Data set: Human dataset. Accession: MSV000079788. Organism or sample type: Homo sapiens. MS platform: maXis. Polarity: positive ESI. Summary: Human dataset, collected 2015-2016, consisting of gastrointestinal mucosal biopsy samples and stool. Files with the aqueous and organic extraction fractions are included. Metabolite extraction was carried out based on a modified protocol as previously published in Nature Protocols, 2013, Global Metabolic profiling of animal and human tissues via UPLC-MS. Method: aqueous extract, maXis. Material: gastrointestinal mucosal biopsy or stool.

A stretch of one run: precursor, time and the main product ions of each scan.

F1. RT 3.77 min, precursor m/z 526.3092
187.1069 100; 169.0973 21; 129.1009 16; 188.1089 10; 141.1010 9; 183.1477 8; 244.0928 7; 282.1789 7; 237.1217 6; 509.3385 6; 272.1255 5; 343.1593 5; 339.2375 5; 299.2026 5; 211.1435 5; 242.1861 4; 110.0708 4; 405.2090 4; 400.2163 3; 354.2089 3; 410.2784 3; 169.1331 3; 315.1660 3; 120.0812 3; 142.1051 3; 210.1580 3; 443.2580 3; 159.0913 3; 167.1148 3; 193.1340 3; 207.1168 3; 136.0766 3; 254.1855 3; 428.2448 3; 264.1744 3; 327.7010 3

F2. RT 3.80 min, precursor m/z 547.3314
133.0857 100; 177.1105 46; 129.1018 23; 134.0905 8; 120.0776 8; 489.2908 7; 221.1366 7; 131.0672 7; 136.0753 7; 110.0685 6; 175.0929 6; 201.1178 6; 309.1856 6; 143.1164 6; 89.0589 6; 178.1150 5; 141.0995 5; 283.1794 5; 188.0783 5; 197.1284 5; 438.1993 5; 326.1711 5; 183.1102 4; 240.1362 4; 229.1159 4; 216.0960 4; 102.0533 4; 426.2427 4; 244.1324 4; 361.2105 4; 403.7617 4; 243.1341 4; 265.1705 4; 542.2481 4; 285.1343 4; 264.1124 4

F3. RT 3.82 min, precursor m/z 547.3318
133.0851 100; 177.1110 44; 129.1010 31; 175.0979 26; 221.1389 18; 213.0838 16; 185.0876 15; 134.0921 13; 157.1293 12; 263.1379 12; 120.0821 12; 273.1583 11; 226.1144 11; 102.0563 11; 242.1424 11; 195.0759 10; 229.1111 10; 207.1127 10; 262.1443 10; 201.1225 10; 235.1026 10; 283.1830 10; 503.2390 10; 211.1181 10; 341.2014 10; 428.2177 10; 344.1450 10; 466.2436 9; 233.1505 9; 248.1104 9; 183.1135 9; 258.1107 9; 286.1399 9; 209.0913 9; 491.2759 9; 140.0689 8

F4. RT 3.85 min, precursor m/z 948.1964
316.1076 100; 387.1422 64; 227.0609 31; 245.0702 26; 288.1132 26; 301.1429 24; 388.1427 16; 317.1097 15; 258.1036 11; 486.2072 10; 943.3893 7; 133.0590 7; 187.0668 7; 814.3539 7; 143.1156 6; 246.0779 6; 129.0997 6; 289.1115 5; 331.1883 5; 228.0657 5; 286.1013 5; 298.0931 5; 215.0953 4; 286.1279 4; 944.4045 4; 700.3241 4; 502.1672 4; 797.3397 4; 217.0786 4; 369.1310 4; 257.1870 4; 605.2669 4; 199.0684 4; 341.1366 4; 357.1684 4; 370.1361 4

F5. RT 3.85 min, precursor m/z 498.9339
237.1293 100; 110.0682 67; 238.1378 42; 166.0573 39; 350.2106 39; 239.1457 29; 120.0781 28; 129.0994 27; 227.0970 26; 325.1769 25; 220.1014 25; 356.1369 24; 251.1456 24; 341.2077 24; 209.0895 23; 209.1369 23; 173.0878 23; 340.6738 23; 373.1723 23; 102.0528 22; 217.0873 22; 145.0925 22; 171.1077 21; 358.0977 20; 216.1154 20; 130.0449 19; 223.1499 19; 132.0997 19; 136.0757 18; 222.1117 18; 164.1112 17; 433.2414 17; 146.0957 16; 153.0995 16; 329.1706 16; 484.2255 16

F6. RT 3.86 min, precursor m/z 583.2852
583.2811 100; 557.9988 48; 129.0979 36; 230.0715 36; 159.0857 35; 187.1388 35; 156.0709 33; 136.0726 32; 216.0919 28; 200.1361 26; 325.1798 24; 185.0525 20; 183.1469 20; 326.1388 20; 102.0507 19; 496.2886 19; 416.2447 19; 147.0721 18; 244.1263 18; 201.1185 18; 230.1460 18; 258.1411 18; 256.0871 18; 567.2939 18; 157.1247 17; 229.0737 17; 208.1011 17; 197.1186 17; 229.1100 17; 181.0573 16; 213.0419 16; 120.0802 15; 202.0985 15; 270.1403 15; 248.9715 15; 444.1909 15

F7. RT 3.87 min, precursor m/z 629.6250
159.0884 100; 148.0549 91; 129.1000 49; 136.0720 42; 237.1199 37; 261.1371 30; 102.0511 28; 130.0459 27; 110.0677 25; 329.1448 24; 115.0848 23; 213.0778 23; 258.1166 23; 198.0806 21; 155.0751 20; 160.0894 19; 550.2944 19; 209.0996 19; 228.1015 18; 355.1648 17; 258.1460 17; 171.1098 16; 157.1310 16; 621.3259 15; 106.0475 15; 143.0769 15; 170.0565 15; 483.7372 15; 183.1442 15; 495.2310 15; 423.1696 14; 199.1020 14; 266.1189 14; 132.0741 14; 185.1236 14; 187.0805 14

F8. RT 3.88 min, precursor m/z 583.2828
583.2815 100; 129.0998 72; 216.0943 59; 148.0558 54; 136.0714 43; 110.0679 35; 102.0524 31; 215.1351 31; 159.0889 21; 213.0791 18; 184.0815 17; 187.0799 17; 130.1031 16; 120.0815 16; 129.0659 16; 525.2819 15; 316.1628 15; 141.0970 15; 383.1706 14; 196.1445 14; 341.1396 14; 198.0803 13; 261.1437 13; 147.0699 13; 243.1079 13; 341.1766 13; 217.1152 13; 323.1303 13; 195.1121 13; 188.0949 12; 443.2653 12; 448.2356 12; 217.0961 12; 287.1590 12; 558.0039 12; 152.0536 12

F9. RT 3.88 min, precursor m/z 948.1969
316.1083 100; 387.1433 84; 288.1117 40; 227.0603 38; 301.1469 33; 245.0717 33; 130.0449 28; 129.0985 21; 286.1250 19; 345.1238 18; 133.0620 18; 388.1401 18; 662.2682 16; 819.0101 16; 700.3169 16; 814.3564 16; 948.2039 16; 286.0913 15; 157.1048 15; 482.2181 14; 317.1081 14; 634.4679 14; 300.1571 14; 204.0970 13; 286.1198 13; 617.2479 13; 917.9673 13; 282.1763 13; 355.1061 13; 683.2950 13; 692.3843 13; 229.0827 13; 132.9877 12; 189.0804 12; 227.0949 12; 228.0580 12

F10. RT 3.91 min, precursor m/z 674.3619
674.3628 100; 655.3497 71; 129.1009 34; 656.3469 25; 217.1173 23; 130.0518 19; 216.1348 17; 130.1040 16; 201.1227 16; 131.0534 15; 152.0577 14; 230.1160 14; 155.0788 13; 259.0835 13; 110.0699 13; 495.2712 13; 657.3462 13; 237.1206 12; 252.1279 12; 332.1744 12; 541.2461 11; 555.8809 11; 200.1353 11; 272.1517 11; 206.1241 11; 568.7440 11; 385.1725 10; 464.9268 10; 359.2111 10; 209.0988 10; 608.8239 10; 441.2435 10; 378.1748 10; 401.1761 9; 593.6613 9; 336.1605 9

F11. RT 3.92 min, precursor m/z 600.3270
136.0761 100; 129.1009 95; 229.1516 94; 240.1390 92; 441.7644 91; 169.0970 89; 567.2975 88; 212.1397 79; 155.0811 72; 215.1404 67; 226.1152 67; 115.0894 67; 568.2954 65; 198.1287 63; 326.1523 63; 403.2188 62; 159.0937 59; 185.0954 59; 195.0862 58; 166.0668 56; 216.0931 56; 233.0907 56; 231.0965 54; 256.1300 53; 120.0811 52; 187.1112 52; 255.1099 49; 267.1057 49; 394.1916 48; 112.0909 48; 569.3030 48; 127.0868 47; 173.1318 47; 156.0739 45; 230.1598 45; 568.1990 45

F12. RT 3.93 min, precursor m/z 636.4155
133.0852 100; 177.1111 55; 636.4164 53; 591.3568 32; 221.1369 26; 592.3591 13; 219.1204 12; 265.1651 10; 250.1195 9; 175.0937 8; 120.0764 7; 547.3251 7; 309.1890 7; 110.0715 6; 448.2481 6; 178.1154 6; 189.1244 6; 201.1254 5; 129.1009 5; 185.0887 5; 314.2088 5; 183.1468 5; 593.3629 5; 133.1082 5; 227.1476 5; 251.1179 5; 101.0677 5; 176.1031 5; 102.0527 5; 339.1629 5; 278.1127 5; 201.0964 4; 235.1091 4; 397.2390 4; 229.1532 4; 632.3286 4

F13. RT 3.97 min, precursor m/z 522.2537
110.0704 100; 120.0799 88; 136.0739 84; 237.1209 56; 226.1537 42; 129.1034 40; 159.0883 36; 166.0627 33; 147.0731 32; 187.1044 30; 235.1162 29; 270.1234 28; 167.0914 28; 183.1170 27; 285.1334 27; 238.1260 26; 235.0775 26; 139.0826 23; 162.1001 23; 200.0987 22; 193.0966 22; 296.1892 22; 401.1591 21; 207.1187 21; 400.1591 20; 257.1351 20; 212.1102 20; 213.0946 19; 245.1683 19; 360.1648 19; 480.2404 19; 231.1323 19; 159.1134 18; 172.0679 18; 156.0729 18; 154.0852 18

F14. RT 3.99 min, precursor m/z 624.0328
622.0287 100; 540.0047 11; 477.9891 4; 558.0142 3; 475.9916 3; 624.0327 2; 455.9861 2

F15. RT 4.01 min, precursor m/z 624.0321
622.0287 100; 540.0052 11; 477.9872 5; 558.0153 4; 393.9696 3; 475.9924 3; 624.0341 2; 455.9845 2

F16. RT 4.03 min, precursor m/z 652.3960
133.0822 100; 177.1078 57; 221.1327 28; 635.3707 27; 178.1117 12; 175.0910 11; 636.3776 9; 265.1590 9; 652.3928 9; 110.0669 8; 136.0709 7; 117.0865 6; 309.1796 6; 372.2144 6; 227.0951 6; 131.0643 6; 137.0725 6; 222.1353 6; 310.1797 6; 195.1058 5; 134.0876 5; 227.0634 5; 120.0759 5; 115.0824 5; 429.1593 5; 277.1430 4; 141.0618 4; 311.1647 4; 258.1344 4; 283.1711 4; 144.0712 4; 575.6403 4; 129.1008 4; 154.0598 4; 371.2182 4; 353.2103 4

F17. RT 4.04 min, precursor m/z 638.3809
133.0822 100; 185.1588 67; 177.1075 63; 226.1099 54; 110.0680 45; 129.0986 40; 136.0709 38; 602.0078 29; 244.1250 27; 175.1159 27; 221.1260 25; 156.0721 23; 107.0568 21; 165.0632 21; 178.1119 20; 143.1123 20; 134.0845 20; 186.0891 20; 187.1003 19; 441.2468 18; 175.0905 18; 269.1134 18; 296.1237 18; 501.2239 18; 117.0876 17; 510.7202 16; 617.3083 16; 172.1451 16; 562.1901 16; 590.8622 16; 551.3032 16; 329.1466 16; 473.2125 15; 511.9473 15; 536.2545 15; 239.2499 15

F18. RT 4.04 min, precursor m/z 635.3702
133.0827 100; 177.1066 64; 175.0924 13; 134.0863 12; 129.0962 9; 265.1581 9; 207.1154 7; 110.0672 7; 221.1321 7; 352.1932 7; 266.1539 6; 283.1801 6; 256.1341 6; 309.1820 6; 240.1281 6; 340.2034 5; 360.1572 5; 272.0869 5; 356.1866 5; 211.1407 5; 342.6804 5; 286.1748 5; 350.6953 5; 263.0869 5; 268.1243 5; 201.1156 5; 426.2325 5; 476.5825 5; 543.2999 5; 372.6978 5; 102.0481 5; 355.1389 5; 358.7101 5; 154.1338 5; 176.0898 5; 200.1366 5

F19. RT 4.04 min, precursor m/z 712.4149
129.0998 100; 133.0818 44; 201.1097 42; 185.0831 39; 240.1249 33; 244.1244 30; 131.0769 28; 235.0879 27; 159.0873 26; 420.0828 26; 175.0892 25; 311.2284 25; 157.0851 25; 110.0678 25; 130.1007 25; 217.1300 24; 421.2157 24; 226.1124 23; 585.2935 23; 169.0932 23; 269.1537 23; 229.0927 22; 195.0702 22; 452.2158 22; 214.1556 22; 216.1278 21; 238.1106 21; 213.0825 21; 543.2708 21; 630.9912 20; 136.0710 20; 344.1218 20; 542.1810 20; 351.1662 20; 240.0900 19; 635.7535 19

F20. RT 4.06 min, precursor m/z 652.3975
133.0823 100; 177.1083 65; 635.3697 22; 221.1342 12; 652.3940 12; 175.0921 10; 265.1581 9; 134.0857 8; 309.1823 7; 636.3722 7; 178.1105 7; 131.0675 7; 353.2107 5; 161.1144 3; 222.1379 3; 219.1170 3; 129.1000 3; 89.0563 2; 203.1213 2; 223.1490 2; 397.2355 2

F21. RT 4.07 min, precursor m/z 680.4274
133.0824 100; 680.4260 75; 635.3701 31; 177.1075 29; 136.0725 17; 221.1335 16; 134.0842 16; 129.0986 14; 254.1466 14; 622.0110 13; 226.1494 13; 110.0681 13; 309.1858 13; 217.1359 11; 143.1123 11; 199.1010 10; 178.1059 9; 211.1036 9; 202.1186 9; 637.3843 9; 227.0570 9; 300.1201 9; 241.1384 9; 677.3475 9; 636.3676 8; 195.1098 8; 230.0741 8; 599.4210 8; 301.1526 8; 171.0973 8; 219.1209 8; 376.1518 8; 441.2675 8; 227.0978 8; 278.1101 8; 520.2642 8

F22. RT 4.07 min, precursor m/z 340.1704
167.0791 100; 186.0577 100; 221.1346 91; 242.0776 91; 189.0357 90; 205.0794 90; 130.0427 88; 217.1037 88; 331.2117 88; 190.0428 84; 264.8730 84; 296.1580 84; 133.0801 83; 160.0505 83; 160.0983 83; 234.9924 83; 311.1163 83; 131.9245 78; 205.0225 78; 216.8109 78; 224.0676 78; 117.0640 77; 131.0757 77; 258.0113 77; 129.1326 75; 159.0963 75; 312.0672 75; 120.0763 74; 244.8752 74; 243.0652 73; 177.1068 71; 196.9968 70

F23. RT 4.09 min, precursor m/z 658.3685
658.3691 100; 136.0759 19; 147.0755 15; 169.0970 14; 155.0804 14; 143.0785 12; 110.0731 12; 297.1915 12; 120.0852 12; 298.1414 10; 182.0973 10; 185.1258 10; 197.1284 10; 130.1040 10; 217.0849 10; 171.0733 9; 296.1165 9; 309.2010 9; 488.7371 9; 229.1127 9; 243.1685 9; 258.1045 8; 361.1830 8; 527.6655 8; 159.0912 8; 386.2071 8; 410.7536 8; 512.2687 8; 315.1715 8; 214.1253 8; 351.1459 8; 483.7229 8; 175.1101 8; 278.1260 8; 440.7009 8; 496.2316 8

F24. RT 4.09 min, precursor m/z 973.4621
315.1652 100; 316.1703 33; 659.3015 25; 528.2651 24; 147.0752 18; 446.2119 15; 415.1815 15; 546.2199 13; 500.2658 12; 660.3140 11; 973.4639 11; 201.1236 11; 218.1124 10; 566.2751 9; 229.1144 8; 344.1432 8; 453.1939 8; 475.1858 8; 201.1038 8; 631.3087 8; 447.2041 7; 203.0802 7; 345.1443 6; 416.1883 6; 454.2063 6; 632.3108 6; 559.2745 6; 614.2794 6; 529.2655 6; 317.1719 5; 583.3072 5; 310.1735 5; 185.1309 5; 431.1869 5; 169.0946 5; 927.5006 5

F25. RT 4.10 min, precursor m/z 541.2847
229.1520 100; 120.0784 47; 129.1007 40; 173.0932 37; 215.1358 36; 236.1048 27; 187.0712 23; 201.0854 23; 217.0802 22; 258.1175 22; 159.0897 21; 225.1342 20; 352.2531 20; 155.0813 19; 252.1185 19; 136.0745 19; 61.0742 19; 342.2311 19; 378.3257 18; 255.1469 18; 441.2060 18; 361.2106 17; 538.3948 17; 227.1217 17; 210.1359 17; 417.2733 17; 106.0455 17; 158.0844 17; 230.1593 17; 326.1799 17; 274.9890 16; 204.1114 16; 368.2410 16; 141.0965 16; 141.1366 16; 198.1174 16

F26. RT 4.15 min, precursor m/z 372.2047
331.9469 100; 269.9354 72; 247.9309 71; 171.0058 62; 160.0464 57; 225.0524 55; 311.9334 54; 305.9625 51; 113.0686 50; 98.9724 49; 133.0840 49; 245.2445 49; 220.0028 49; 254.1678 46; 329.1593 46; 296.9414 45; 186.1213 44; 237.0587 44; 306.9925 44; 355.9598 44; 155.1124 43; 185.0544 43; 198.1158 43

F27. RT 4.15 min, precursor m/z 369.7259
138.0353 100; 120.0786 85; 147.0372 83; 133.0812 80; 232.0328 70; 205.0165 67; 293.0652 57; 160.0479 56; 207.0212 54; 355.9486 48; 125.0237 46; 248.0343 45; 142.0297 45; 116.9613 43; 204.0701 42; 297.9946 42; 229.9290 42; 195.1281 41; 177.1154 40; 187.0037 39; 197.0568 39; 157.1319 39; 217.1522 39; 233.0816 39; 207.1270 38

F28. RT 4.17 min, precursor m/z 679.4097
133.0851 100; 177.1113 67; 129.1019 18; 131.0695 11; 178.1131 10; 134.0875 9; 136.0751 9; 221.1369 8; 132.0748 7; 175.0956 7; 133.0612 7; 197.1267 7; 120.0825 7; 357.2209 7; 201.1204 6; 244.0972 6; 159.1055 6; 169.1316 6; 309.1857 6; 243.1323 6; 407.2481 6; 156.0730 5; 213.0843 5; 185.1214 5; 268.1528 5; 171.0747 5; 320.7574 5; 551.7411 5; 585.2544 5; 226.1164 5; 426.2567 5; 135.0913 5; 199.1074 5; 474.1614 5; 101.0717 5; 256.1162 5

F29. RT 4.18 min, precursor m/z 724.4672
177.1112 100; 724.4680 93; 133.0856 85; 679.4089 45; 680.4155 23; 309.1935 21; 131.0719 19; 159.1133 17; 175.0953 16; 265.1632 16; 353.2144 15; 415.2536 14; 221.1376 13; 178.1167 13; 147.0744 13; 159.0721 12; 129.1037 11; 681.3272 10; 240.1362 10; 201.1252 10; 289.1683 10; 191.1021 10; 572.4951 9; 185.1612 9; 197.1321 9; 209.0873 9; 251.0969 9; 499.2737 8; 607.8286 8; 173.1304 8; 199.1094 8; 351.1906 8; 481.2733 8; 222.1129 8; 207.1193 8; 416.0025 8

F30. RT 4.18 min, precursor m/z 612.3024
237.1222 100; 110.0703 36; 235.1182 34; 265.1188 24; 120.0797 20; 166.0614 20; 136.0746 17; 192.1015 13; 207.1246 13; 130.0861 10; 147.1121 10; 566.4284 9; 129.1015 9; 257.1389 9; 238.1260 8; 589.3279 8; 285.1312 8; 245.1262 7; 197.1023 7; 344.1552 7; 236.1235 7; 193.0960 6; 548.4192 6; 363.6952 6; 200.1393 6; 216.0952 6; 283.1457 5; 200.1027 5; 497.2121 5; 541.2402 5; 287.1334 5; 217.1313 5; 485.7339 5; 101.0691 5; 162.0999 5; 282.1176 5

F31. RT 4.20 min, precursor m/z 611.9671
237.1224 100; 110.0716 27; 136.0754 27; 235.1179 24; 120.0806 22; 265.1167 21; 166.0603 15; 130.0847 14; 207.1230 14; 246.1798 12; 589.3304 12; 441.1980 11; 257.1343 11; 159.1157 10; 201.1215 10; 285.1335 10; 195.0894 10; 192.1046 10; 382.1889 9; 159.0810 9; 266.1124 9; 147.1123 9; 358.1456 9; 400.1599 8; 485.7313 8; 595.2883 8; 236.1201 8; 566.4229 8; 200.1046 8; 132.1045 8; 130.0635 8; 234.1235 8; 174.0916 7; 418.6965 7; 238.1248 7; 258.1396 7

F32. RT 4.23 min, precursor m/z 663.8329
622.0276 100; 229.1531 20; 203.1196 13; 104.0512 9; 623.0234 6; 158.0978 6; 129.1034 5; 572.2529 5; 288.0855 5; 133.0596 4; 120.0838 4; 477.9957 4; 540.0018 4; 326.1633 4; 231.1118 4; 183.1486 4; 307.1527 3; 622.1165 3; 155.0768 3; 205.1164 3; 339.1734 3; 415.9767 3; 235.1123 3; 230.1555 3; 399.1855 3; 209.0953 3; 550.7549 3; 562.2634 3; 540.9996 3; 325.2032 3; 201.1195 3; 272.1746 3; 526.8256 3; 297.1559 3; 527.1678 3; 608.3649 3

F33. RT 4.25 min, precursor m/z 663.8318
622.0268 100; 229.1550 15; 203.1224 14; 540.0042 11; 129.1007 8; 623.0234 7; 158.1006 5; 136.0735 5; 230.1615 4; 132.1000 4; 231.1161 4; 217.0779 4; 315.1706 4; 104.0501 4; 125.9947 4; 422.2519 4; 130.0668 4; 159.0910 3; 227.1056 3; 297.1571 3; 558.0128 3; 475.9754 3; 240.0982 3; 141.0634 3; 274.1589 3; 110.0697 3; 477.9969 3; 155.0856 3; 333.9434 3; 514.2635 3; 494.2630 3; 226.1219 3; 502.8911 3; 226.1540 3; 133.0888 3; 156.0878 2

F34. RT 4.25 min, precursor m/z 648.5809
157.1334 100; 185.1282 99; 188.0680 57; 387.1794 49; 110.0714 49; 183.1514 43; 567.2411 37; 429.6858 34; 159.0902 33; 129.1022 32; 185.0929 31; 157.1077 28; 258.1076 28; 284.1208 28; 213.0857 27; 171.1115 23; 240.1250 22; 479.7291 22; 229.1503 21; 120.0796 20; 205.0971 20; 330.1487 20; 553.2595 20; 432.2428 20; 221.0903 19; 582.2113 19; 381.1764 19; 235.1142 19; 241.1311 18; 639.3105 18; 263.0926 18; 387.6848 18; 276.1287 17; 402.1723 17; 638.3057 17; 86.0981 16

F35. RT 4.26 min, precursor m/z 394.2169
133.0862 100; 327.1669 94; 123.9569 87; 311.1646 86; 309.1532 82; 329.1832 77; 143.0701 74; 339.2800 67; 178.1172 65; 251.1063 65; 147.0466 63; 375.3891 63; 176.1015 62; 179.1347 61; 272.0992 61; 137.9900 60; 255.1606 60; 281.9913 59; 142.0283 58; 156.0729 58; 177.1115 58; 186.0860 58; 354.2255 58; 159.0771 57; 207.9775 57; 271.1066 57; 194.1073 56; 339.2325 56; 238.1200 55

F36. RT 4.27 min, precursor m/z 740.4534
133.0835 100; 177.1089 56; 740.4492 24; 723.4260 20; 221.1346 18; 175.0940 11; 134.0872 10; 724.4302 7; 265.1600 7; 178.1126 7; 219.1192 6; 131.0684 6; 309.1863 6; 353.2099 4; 397.2424 3; 725.4295 3; 89.0579 3; 117.0879 3; 547.3264 3; 266.1607 2; 159.0976 2; 222.1394 2; 591.3514 2

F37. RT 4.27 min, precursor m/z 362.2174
133.0841 100; 102.0655 52; 177.1079 25; 124.0797 19; 115.0733 14; 120.0756 13; 152.9995 12; 201.0222 11; 314.9379 10; 122.0571 10; 202.0182 9; 142.0880 9; 170.8839 9; 182.9407 9; 146.0895 9; 249.0943 9; 103.0483 8; 188.8213 8; 129.0975 8; 167.1138 8; 302.1146 8; 139.0596 8; 131.0767 8; 172.1334 8; 266.8455 8; 171.0086 7; 178.1125 7; 293.8524 7; 125.0842 7; 132.9838 7; 265.1519 7; 149.0195 7; 151.0901 7; 293.0556 7; 111.0722 7; 188.0382 7

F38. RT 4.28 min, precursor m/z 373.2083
133.0828 100; 177.1092 66; 102.0661 37; 144.0791 17; 332.1724 16; 219.1280 15; 247.9319 14; 134.0863 14; 217.1008 14; 111.0421 14; 178.1111 13; 297.9829 13; 102.0881 12; 93.8617 11; 124.0747 11; 243.1104 11; 309.0046 11; 190.9963 11; 263.1438 11; 292.1376 11; 311.2554 10; 330.9466 10; 199.0907 10; 167.0392 10; 195.1229 10

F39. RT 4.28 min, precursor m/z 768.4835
133.0835 100; 768.4825 69; 177.1090 49; 723.4224 32; 129.0990 19; 221.1347 13; 175.0931 12; 131.0683 12; 134.0886 12; 325.1842 12; 550.2906 11; 265.1548 10; 371.2187 10; 226.1540 10; 412.1753 9; 130.0455 9; 218.0788 9; 724.4337 9; 219.1195 9; 117.0885 9; 530.3190 8; 199.1131 8; 415.2621 8; 550.7961 7; 216.0947 7; 595.0295 7; 229.1524 7; 364.6820 7; 557.3271 7; 158.0638 7; 622.5217 7; 239.1503 7; 661.3461 7; 211.1418 7; 186.1178 6; 446.1656 6

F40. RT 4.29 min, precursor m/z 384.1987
384.1966 100; 177.1099 19; 382.1870 18; 284.1356 16; 221.1318 16; 133.0809 15; 313.1967 14; 185.1033 13; 168.9864 13; 183.0741 13; 246.0699 13; 205.1282 11; 245.0679 11; 381.1824 11; 116.0668 11; 381.6916 11; 269.1202 10; 235.1069 10; 272.1185 10; 365.1505 10; 183.1666 10; 359.6822 10; 115.0712 10; 233.0681 10; 248.9123 10; 234.0737 9; 251.1384 9
